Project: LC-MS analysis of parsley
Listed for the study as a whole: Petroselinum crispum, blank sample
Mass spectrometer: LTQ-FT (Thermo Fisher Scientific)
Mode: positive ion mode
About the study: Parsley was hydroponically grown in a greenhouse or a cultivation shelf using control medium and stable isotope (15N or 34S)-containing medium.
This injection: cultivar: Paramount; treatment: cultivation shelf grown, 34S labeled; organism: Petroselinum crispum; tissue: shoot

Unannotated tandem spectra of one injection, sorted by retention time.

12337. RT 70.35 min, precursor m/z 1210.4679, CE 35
1171.229 = 100
565.487 = 94
972.370 = 85
564.531 = 60
1048.570 = 56
772.203 = 49
1191.803 = 48
1150.591 = 48
1174.469 = 39
1027.523 = 36

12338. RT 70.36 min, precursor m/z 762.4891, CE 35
621.502 = 100
730.450 = 56
589.572 = 27
744.400 = 3

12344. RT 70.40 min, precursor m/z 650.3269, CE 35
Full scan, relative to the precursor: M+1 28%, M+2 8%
521.288 = 100
375.266 = 60
418.153 = 15
329.176 = 14
341.051 = 13
225.164 = 11
575.370 = 11
632.289 = 8
401.362 = 8
274.068 = 7

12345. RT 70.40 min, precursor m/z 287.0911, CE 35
202.989 = 100

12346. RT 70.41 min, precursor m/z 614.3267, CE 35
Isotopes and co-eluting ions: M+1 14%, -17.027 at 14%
596.471 = 100
595.394 = 91
450.117 = 33
597.581 = 31
301.312 = 30
569.990 = 26
533.335 = 25
582.291 = 25
591.611 = 25
584.624 = 24

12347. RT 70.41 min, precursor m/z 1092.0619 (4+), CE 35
1076.241 = 100
1058.739 = 69
767.418 = 66
938.064 = 55
873.457 = 49
1351.534 = 49
1074.087 = 39
999.095 = 36
1061.173 = 29
1063.820 = 29

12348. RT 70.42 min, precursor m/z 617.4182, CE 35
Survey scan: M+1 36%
525.500 = 100
599.499 = 51
581.253 = 11
598.507 = 6
221.226 = 4
431.471 = 4
197.142 = 4
219.099 = 4
511.437 = 3
524.732 = 3

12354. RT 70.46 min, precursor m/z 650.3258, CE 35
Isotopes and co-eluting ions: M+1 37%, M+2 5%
521.267 = 100
375.387 = 70
418.255 = 22
341.171 = 18
374.787 = 17
329.244 = 16
225.076 = 12
575.297 = 12
401.342 = 8
504.445 = 6

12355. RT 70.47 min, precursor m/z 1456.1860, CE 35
1367.956 = 100
1120.255 = 70
1440.706 = 57
1315.962 = 27
1147.551 = 23
1292.665 = 21
1088.571 = 17
1112.868 = 17
622.197 = 16

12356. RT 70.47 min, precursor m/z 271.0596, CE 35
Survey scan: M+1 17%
153.020 = 100
253.246 = 55
229.145 = 44
243.056 = 21
145.014 = 13
203.119 = 13
118.986 = 12
154.107 = 10
225.123 = 10
120.960 = 9

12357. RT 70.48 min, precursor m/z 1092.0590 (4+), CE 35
923.817 = 100
929.611 = 82
1069.168 = 81
1074.120 = 70
962.902 = 53
893.313 = 49
1075.057 = 45
1155.292 = 40
1055.624 = 39
1245.293 = 36

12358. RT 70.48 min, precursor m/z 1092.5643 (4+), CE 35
1411.684 = 100
1058.937 = 64
1221.096 = 60
1392.793 = 50
1293.377 = 48
1362.619 = 37
1062.915 = 35
1143.491 = 34
794.664 = 28
1572.925 = 27

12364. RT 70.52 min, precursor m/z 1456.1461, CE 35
877.368 = 100
1114.324 = 93
1355.870 = 85
958.317 = 41

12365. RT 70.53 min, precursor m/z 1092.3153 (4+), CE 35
1015.186 = 100
1266.708 = 95
797.574 = 69
1268.690 = 65
1031.236 = 49
1025.722 = 47
1073.937 = 40
952.448 = 39
930.292 = 36
929.400 = 34

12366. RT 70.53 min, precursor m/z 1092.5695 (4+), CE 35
1640.174 = 100
1362.592 = 80
1313.800 = 61
1223.408 = 48
389.527 = 48
1261.823 = 47
1059.597 = 46
1744.050 = 46
1033.334 = 45
1130.927 = 44

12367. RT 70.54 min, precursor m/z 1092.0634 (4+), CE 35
749.761 = 100
1078.069 = 99
1073.274 = 87
1069.605 = 86
1048.182 = 73
912.076 = 68
1031.947 = 60
783.871 = 55
1017.562 = 50
941.140 = 48

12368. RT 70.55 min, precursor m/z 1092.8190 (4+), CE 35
1023.014 = 100
1363.306 = 69
1059.560 = 65
1411.709 = 60
1192.218 = 48
1105.757 = 48
1058.878 = 34
1192.967 = 30
1064.028 = 26
1069.876 = 25

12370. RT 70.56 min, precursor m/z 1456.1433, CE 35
1438.930 = 100
1396.851 = 81
1423.585 = 46
1437.052 = 38
1363.279 = 20
1324.039 = 17

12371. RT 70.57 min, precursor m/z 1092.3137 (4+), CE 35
1063.712 = 100
1069.477 = 67
1074.707 = 55
706.078 = 55
1333.269 = 54
1073.576 = 46
767.721 = 44
1447.266 = 34
1002.495 = 33
957.735 = 23

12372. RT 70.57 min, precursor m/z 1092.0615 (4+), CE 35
1073.607 = 100
980.132 = 77
1309.117 = 54
1029.411 = 34
1027.149 = 30
1166.791 = 29
1068.927 = 26
1063.359 = 23
1075.604 = 21
571.024 = 18

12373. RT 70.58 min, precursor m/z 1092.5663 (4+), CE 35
1313.847 = 100
1363.162 = 73
1055.126 = 63
1221.517 = 51
1059.471 = 46
962.397 = 44
1547.495 = 42
1068.822 = 41
1272.048 = 41
1060.578 = 39

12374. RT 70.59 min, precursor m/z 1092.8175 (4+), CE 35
1221.668 = 100
1105.869 = 93
1192.807 = 74
1363.335 = 74
1412.399 = 71
1026.483 = 53
1144.234 = 52
1211.890 = 50
978.829 = 45
1059.023 = 44

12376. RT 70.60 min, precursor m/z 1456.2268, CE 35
1438.705 = 100
1375.164 = 62
1427.990 = 13

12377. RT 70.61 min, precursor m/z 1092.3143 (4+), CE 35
1064.835 = 100
1067.890 = 71
1025.496 = 59
1288.597 = 58
1259.929 = 52
635.680 = 49
862.816 = 44
844.521 = 39
821.302 = 39
1072.849 = 38

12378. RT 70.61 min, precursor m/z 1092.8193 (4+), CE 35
1059.258 = 100
1314.091 = 81
1363.144 = 59
1412.515 = 57
1048.132 = 57
1061.587 = 37
1302.934 = 24
1267.280 = 23
1035.179 = 22
1075.891 = 21

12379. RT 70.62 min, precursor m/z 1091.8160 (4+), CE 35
1068.137 = 100
1042.352 = 97
961.481 = 92
1056.770 = 68
1325.764 = 66
1299.749 = 63
1063.734 = 41
1049.646 = 39
962.597 = 34
762.232 = 25

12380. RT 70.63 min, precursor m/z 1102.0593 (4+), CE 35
1392.704 = 100
1392.005 = 98
1325.099 = 98
1325.730 = 71
1386.539 = 48
1319.385 = 30
1363.051 = 26
1320.051 = 26
1363.752 = 25
1088.714 = 21

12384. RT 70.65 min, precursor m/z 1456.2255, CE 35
955.872 = 100
1327.845 = 87
1004.619 = 74
795.311 = 51
1426.834 = 51
991.716 = 35
1252.976 = 30
1186.081 = 28

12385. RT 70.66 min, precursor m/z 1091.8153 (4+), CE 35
1059.639 = 100
1412.399 = 51
1363.246 = 46
1221.805 = 41
1314.401 = 39
1143.856 = 37
1105.852 = 31
1192.910 = 22
1336.914 = 20
1011.642 = 19

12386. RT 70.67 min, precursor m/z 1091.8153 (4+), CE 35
1311.061 = 100
1063.937 = 88
978.581 = 54
1059.362 = 52
1027.104 = 50
1058.140 = 44
1325.631 = 43
1019.350 = 39
1048.871 = 39
961.744 = 30

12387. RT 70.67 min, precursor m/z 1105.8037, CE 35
1072.701 = 100
1088.144 = 87
1065.575 = 49
1092.552 = 49
1089.648 = 45
998.298 = 40
1068.517 = 39
1090.302 = 37
1086.789 = 37
1060.173 = 30

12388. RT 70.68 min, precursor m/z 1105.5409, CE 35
1072.584 = 100
1087.984 = 43
1068.157 = 33
1086.863 = 24
993.698 = 21
1083.832 = 20
1092.077 = 20
1035.310 = 20
1060.546 = 18
1067.467 = 16

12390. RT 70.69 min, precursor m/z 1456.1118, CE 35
1279.125 = 100
1429.020 = 96
933.164 = 82
1369.115 = 52
1221.639 = 36
772.881 = 32

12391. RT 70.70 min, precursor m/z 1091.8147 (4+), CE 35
1059.578 = 100
1143.733 = 84
1363.299 = 75
1314.463 = 68
1412.516 = 47
1105.781 = 46
1393.742 = 40
1336.935 = 25
1022.764 = 24
1222.064 = 22

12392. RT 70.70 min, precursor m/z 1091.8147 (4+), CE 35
1275.855 = 100
1638.616 = 76
953.813 = 61
921.091 = 49
1063.462 = 49
1114.511 = 42
981.262 = 40
847.452 = 39
1058.867 = 38
1110.957 = 37

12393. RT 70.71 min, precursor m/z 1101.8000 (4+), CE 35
1392.287 = 100
1325.249 = 87
1319.867 = 20
1363.057 = 20
1386.793 = 15
1357.705 = 11
1319.220 = 10
1363.714 = 9
1084.175 = 8
1386.160 = 7

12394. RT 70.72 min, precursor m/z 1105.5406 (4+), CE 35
1397.361 = 100
1330.451 = 81
1391.529 = 69
1324.614 = 39
1368.216 = 34
1072.624 = 26
1088.034 = 26
1362.910 = 20
998.064 = 20
1353.396 = 17

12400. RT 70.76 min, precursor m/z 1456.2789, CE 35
1380.776 = 100
1210.387 = 91
813.754 = 74
1420.011 = 67
1336.658 = 54
1327.826 = 45
642.316 = 30
1280.307 = 23
1436.832 = 20
1249.643 = 18

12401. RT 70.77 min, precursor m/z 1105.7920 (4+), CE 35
1330.518 = 100
1397.756 = 91
1324.622 = 46
1396.996 = 37
1391.429 = 36
1368.625 = 32
1072.559 = 29
1068.316 = 23
1392.043 = 22
1353.503 = 19

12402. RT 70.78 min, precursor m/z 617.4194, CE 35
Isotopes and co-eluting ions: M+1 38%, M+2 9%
525.498 = 100
599.584 = 34
221.236 = 11
581.671 = 7
511.501 = 4
207.226 = 4
209.081 = 4
233.137 = 4
225.175 = 3
299.155 = 3

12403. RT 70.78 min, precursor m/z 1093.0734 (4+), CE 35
1059.515 = 100
1363.219 = 42
1393.459 = 27
1143.894 = 25
1412.389 = 25
1192.561 = 22
1022.580 = 21
1314.090 = 20
1221.644 = 19
1073.313 = 15

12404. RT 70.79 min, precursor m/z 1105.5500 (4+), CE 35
1397.450 = 100
1330.367 = 62
1324.405 = 53
1391.511 = 51
1368.253 = 27
1396.838 = 26
1331.001 = 20
1286.411 = 20
1329.749 = 19
1083.633 = 18

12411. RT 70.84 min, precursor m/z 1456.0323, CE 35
1416.695 = 100
1374.145 = 58
1440.655 = 23
1071.232 = 23

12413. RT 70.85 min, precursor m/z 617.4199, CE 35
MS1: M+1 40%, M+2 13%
525.409 = 100
599.364 = 41
221.092 = 10
581.640 = 8
364.364 = 5
511.570 = 5
225.134 = 4
459.388 = 4
431.477 = 3
413.380 = 3

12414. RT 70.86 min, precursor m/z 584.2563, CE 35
402.288 = 100
403.280 = 38
565.401 = 24
304.187 = 19
555.436 = 18
566.323 = 17
539.416 = 11
511.415 = 11
404.272 = 10
556.447 = 8

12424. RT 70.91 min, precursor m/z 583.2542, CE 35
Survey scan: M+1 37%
402.260 = 100
565.396 = 26
304.196 = 17
555.377 = 16
403.288 = 16
539.408 = 12
566.392 = 10
568.394 = 8
510.292 = 8
280.245 = 8

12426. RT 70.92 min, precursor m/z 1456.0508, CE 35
1405.370 = 100
1445.932 = 44
1250.050 = 39
1078.627 = 22
903.694 = 17
1436.743 = 14
590.183 = 13
756.616 = 13
1413.073 = 11

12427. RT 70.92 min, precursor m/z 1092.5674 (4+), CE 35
1362.704 = 100
1143.308 = 87
1105.497 = 77
1033.667 = 57
1405.962 = 56
1064.715 = 49
1269.654 = 47
1022.171 = 36
910.199 = 35
1034.628 = 34

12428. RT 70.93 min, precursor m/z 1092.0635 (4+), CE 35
1060.592 = 100
1038.573 = 87
590.108 = 85
1318.719 = 80
957.653 = 75
1308.395 = 63
1096.283 = 61
528.509 = 59
927.432 = 54
1378.500 = 52

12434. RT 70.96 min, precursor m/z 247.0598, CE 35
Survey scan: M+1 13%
232.011 = 100
216.974 = 3

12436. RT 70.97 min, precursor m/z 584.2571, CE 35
402.244 = 100
403.270 = 36
565.393 = 25
304.173 = 18
555.399 = 17
566.374 = 14
539.341 = 12
510.367 = 11
568.332 = 10
511.354 = 10

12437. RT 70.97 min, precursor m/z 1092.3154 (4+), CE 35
1058.681 = 100
1362.375 = 43
1040.453 = 31
800.423 = 30
1279.936 = 29
1319.126 = 28
929.542 = 21
1572.251 = 21
1073.916 = 18
938.577 = 17

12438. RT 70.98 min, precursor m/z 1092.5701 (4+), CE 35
1362.603 = 100
1313.875 = 59
1058.995 = 54
1411.587 = 47
1072.466 = 40
1393.335 = 39
1138.120 = 35
1319.279 = 23
1327.346 = 21
1246.703 = 20

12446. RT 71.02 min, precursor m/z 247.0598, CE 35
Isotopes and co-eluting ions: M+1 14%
231.998 = 100
217.006 = 3

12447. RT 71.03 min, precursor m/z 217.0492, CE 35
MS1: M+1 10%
202.016 = 100
188.975 = 76
173.081 = 15
160.934 = 13

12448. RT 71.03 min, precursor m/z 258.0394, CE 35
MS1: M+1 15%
250.914 = 100
240.162 = 79
217.049 = 60
239.228 = 54
229.112 = 43
230.214 = 20
142.998 = 15
76.898 = 15
198.058 = 10
144.120 = 7

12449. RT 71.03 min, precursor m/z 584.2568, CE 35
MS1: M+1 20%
402.232 = 100
403.309 = 35
565.364 = 26
304.180 = 20
555.349 = 17
566.380 = 14
539.362 = 12
511.401 = 9
568.349 = 8
280.281 = 8

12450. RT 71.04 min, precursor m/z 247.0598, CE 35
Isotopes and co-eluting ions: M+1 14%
232.049 = 100
233.006 = 28
217.025 = 3

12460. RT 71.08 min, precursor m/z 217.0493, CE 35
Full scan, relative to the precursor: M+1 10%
201.994 = 100
188.945 = 37
173.131 = 12
161.029 = 10

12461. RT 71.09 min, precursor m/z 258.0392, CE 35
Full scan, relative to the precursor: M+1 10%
251.005 = 100
240.171 = 66
239.102 = 64
229.171 = 28
216.941 = 16
155.131 = 15
246.146 = 14
214.804 = 11
246.818 = 11
76.975 = 11

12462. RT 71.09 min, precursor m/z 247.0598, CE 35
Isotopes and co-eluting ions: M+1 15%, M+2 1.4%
232.033 = 100
233.055 = 40
217.116 = 3

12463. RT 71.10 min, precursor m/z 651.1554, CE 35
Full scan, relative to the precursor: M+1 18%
271.109 = 100
519.244 = 58
433.181 = 8
565.134 = 7
475.236 = 4
632.437 = 3
403.313 = 3
633.481 = 2

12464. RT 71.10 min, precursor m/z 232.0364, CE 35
217.009 = 100

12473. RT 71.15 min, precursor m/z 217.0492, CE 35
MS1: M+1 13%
202.028 = 100
188.981 = 25
172.990 = 13
161.041 = 5

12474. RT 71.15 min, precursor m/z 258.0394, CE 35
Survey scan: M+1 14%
251.066 = 100
239.141 = 51
228.972 = 41
240.192 = 27
230.059 = 20
217.055 = 19
212.979 = 15
246.092 = 14
210.943 = 11
249.807 = 8

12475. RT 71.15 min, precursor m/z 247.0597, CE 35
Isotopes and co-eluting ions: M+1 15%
232.026 = 100
233.023 = 23
216.993 = 3

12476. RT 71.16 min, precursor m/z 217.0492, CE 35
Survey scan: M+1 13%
202.050 = 100
203.024 = 69
190.049 = 15
173.027 = 13
174.138 = 11
189.008 = 6
162.072 = 3
161.023 = 2

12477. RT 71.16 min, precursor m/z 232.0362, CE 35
216.965 = 100

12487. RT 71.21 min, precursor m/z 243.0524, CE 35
235.986 = 100
231.146 = 19
216.030 = 15
188.000 = 14
228.927 = 10
228.021 = 5
225.190 = 5
215.167 = 5
226.089 = 4
239.829 = 2

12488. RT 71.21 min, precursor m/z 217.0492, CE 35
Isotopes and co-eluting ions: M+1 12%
203.016 = 100
202.005 = 81
190.082 = 15
174.084 = 15
173.004 = 9
189.058 = 5
162.162 = 3

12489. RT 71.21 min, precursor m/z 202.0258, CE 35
173.992 = 100
146.155 = 3

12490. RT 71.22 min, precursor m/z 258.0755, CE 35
251.014 = 100
228.898 = 29
239.064 = 26
217.023 = 21
240.152 = 20
236.997 = 18
246.064 = 17
238.161 = 11
215.165 = 9
157.183 = 8

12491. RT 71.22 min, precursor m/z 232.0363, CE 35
217.007 = 100

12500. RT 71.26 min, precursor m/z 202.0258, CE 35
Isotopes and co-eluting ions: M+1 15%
174.024 = 100
146.052 = 3

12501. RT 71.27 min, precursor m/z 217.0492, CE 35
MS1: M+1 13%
203.024 = 100
202.023 = 91
174.108 = 14
190.116 = 8
173.046 = 8
189.208 = 3
162.026 = 2

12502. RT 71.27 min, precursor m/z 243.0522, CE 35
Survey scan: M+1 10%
235.988 = 100
231.193 = 46
216.078 = 28
188.017 = 14
228.973 = 13
236.873 = 7
228.147 = 6
237.980 = 5
173.018 = 5
225.132 = 4

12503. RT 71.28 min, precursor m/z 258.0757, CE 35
251.050 = 100
239.072 = 38
216.857 = 33
246.133 = 30
237.117 = 25
240.103 = 22
230.189 = 15
238.149 = 14
246.900 = 12
243.954 = 5

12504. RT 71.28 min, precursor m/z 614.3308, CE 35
596.340 = 100
367.362 = 40
491.015 = 38
398.241 = 37
457.924 = 36
567.298 = 35
591.462 = 35
505.316 = 34
595.270 = 31
553.414 = 27

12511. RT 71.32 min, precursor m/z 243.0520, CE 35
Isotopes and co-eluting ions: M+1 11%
235.993 = 100
231.275 = 36
215.939 = 20
229.239 = 19
188.079 = 11
215.204 = 8
227.933 = 7
225.216 = 6
223.046 = 6
230.143 = 4

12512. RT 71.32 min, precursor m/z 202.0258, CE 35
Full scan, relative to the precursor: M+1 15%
173.971 = 100
145.953 = 4

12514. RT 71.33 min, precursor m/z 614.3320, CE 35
595.544 = 100
398.070 = 66
596.523 = 64
397.243 = 57
490.992 = 52
584.126 = 47
505.837 = 36
586.066 = 32
494.221 = 29
533.355 = 29

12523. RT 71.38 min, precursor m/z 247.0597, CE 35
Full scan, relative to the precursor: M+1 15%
232.010 = 100
217.010 = 3

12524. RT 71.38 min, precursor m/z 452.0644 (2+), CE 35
344.160 = 100
352.877 = 23
344.769 = 20
352.186 = 7
355.028 = 4
354.110 = 4
364.361 = 4

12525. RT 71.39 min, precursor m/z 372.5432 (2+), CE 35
351.991 = 100
354.216 = 6
360.164 = 5
331.008 = 5
355.252 = 4
360.853 = 3

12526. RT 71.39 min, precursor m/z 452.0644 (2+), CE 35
344.278 = 100
352.791 = 23
345.236 = 4
352.134 = 4
354.053 = 3
355.906 = 3
364.227 = 2
354.951 = 2

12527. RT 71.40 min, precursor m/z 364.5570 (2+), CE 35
344.120 = 100
352.718 = 18
347.235 = 6
351.994 = 2

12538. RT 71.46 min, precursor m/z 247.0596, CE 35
232.013 = 100
216.973 = 3

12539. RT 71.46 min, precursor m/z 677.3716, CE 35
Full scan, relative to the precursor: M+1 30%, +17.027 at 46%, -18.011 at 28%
659.467 = 100
424.117 = 36
658.742 = 29
525.424 = 27
600.308 = 24
545.418 = 23
358.169 = 20
293.088 = 20
314.389 = 17
660.785 = 17

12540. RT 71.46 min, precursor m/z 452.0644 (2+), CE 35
344.247 = 100
352.799 = 21
352.109 = 3
364.337 = 3
354.940 = 3
354.047 = 3

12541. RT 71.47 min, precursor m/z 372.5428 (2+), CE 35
351.983 = 100
354.343 = 4
330.847 = 4
360.097 = 3

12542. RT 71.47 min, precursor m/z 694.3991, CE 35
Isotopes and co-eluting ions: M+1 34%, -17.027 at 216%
676.083 = 100
676.689 = 65
662.249 = 60
659.332 = 46
626.424 = 33
547.988 = 31
638.500 = 30
477.807 = 29
522.361 = 28
571.421 = 27

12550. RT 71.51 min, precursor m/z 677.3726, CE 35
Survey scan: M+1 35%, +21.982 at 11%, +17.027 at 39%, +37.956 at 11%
658.863 = 100
659.538 = 74
515.662 = 53
619.189 = 29
553.822 = 27
645.043 = 26
660.416 = 24
641.918 = 22
423.427 = 21
589.042 = 21

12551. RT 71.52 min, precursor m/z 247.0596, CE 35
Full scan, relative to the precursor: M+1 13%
232.021 = 100
217.113 = 3

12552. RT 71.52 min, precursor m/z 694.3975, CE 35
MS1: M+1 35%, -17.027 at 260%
676.104 = 100
633.312 = 41
576.135 = 33
559.293 = 32
677.194 = 31
564.923 = 22
497.252 = 22
366.081 = 20
659.396 = 16
443.261 = 16

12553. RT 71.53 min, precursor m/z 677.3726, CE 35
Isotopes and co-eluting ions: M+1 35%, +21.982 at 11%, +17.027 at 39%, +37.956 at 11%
660.031 = 100
579.097 = 93
632.466 = 40
645.875 = 39
614.505 = 28
515.608 = 26
463.564 = 26
634.602 = 26
573.853 = 23
559.740 = 22

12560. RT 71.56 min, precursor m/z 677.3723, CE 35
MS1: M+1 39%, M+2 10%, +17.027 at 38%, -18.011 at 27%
659.254 = 100
645.455 = 41
633.364 = 28
637.349 = 28
475.439 = 25
510.689 = 18
515.533 = 18
580.491 = 18
499.554 = 17
615.346 = 16

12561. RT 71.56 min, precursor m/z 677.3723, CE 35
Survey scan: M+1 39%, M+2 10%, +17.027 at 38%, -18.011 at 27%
660.485 = 100
659.767 = 81
669.331 = 69
648.058 = 45
575.258 = 44
588.101 = 44
472.479 = 38
646.257 = 27
589.889 = 25
634.425 = 24

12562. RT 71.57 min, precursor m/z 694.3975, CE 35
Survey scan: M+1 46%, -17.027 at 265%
675.514 = 100
676.522 = 75
565.451 = 57
658.556 = 39
448.433 = 39
239.156 = 35
532.725 = 35
591.464 = 34
482.694 = 32
455.428 = 28

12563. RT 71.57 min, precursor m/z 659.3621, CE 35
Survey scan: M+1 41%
443.351 = 100
479.431 = 96
335.355 = 80
461.349 = 68
369.314 = 36
351.219 = 33
377.346 = 27
497.262 = 25
387.362 = 25
327.379 = 20

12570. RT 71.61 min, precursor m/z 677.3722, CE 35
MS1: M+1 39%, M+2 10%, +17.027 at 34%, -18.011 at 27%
660.413 = 100
632.899 = 30
659.546 = 27
543.571 = 26
521.467 = 19
601.719 = 18
551.586 = 17
569.416 = 15
646.226 = 14
587.584 = 14
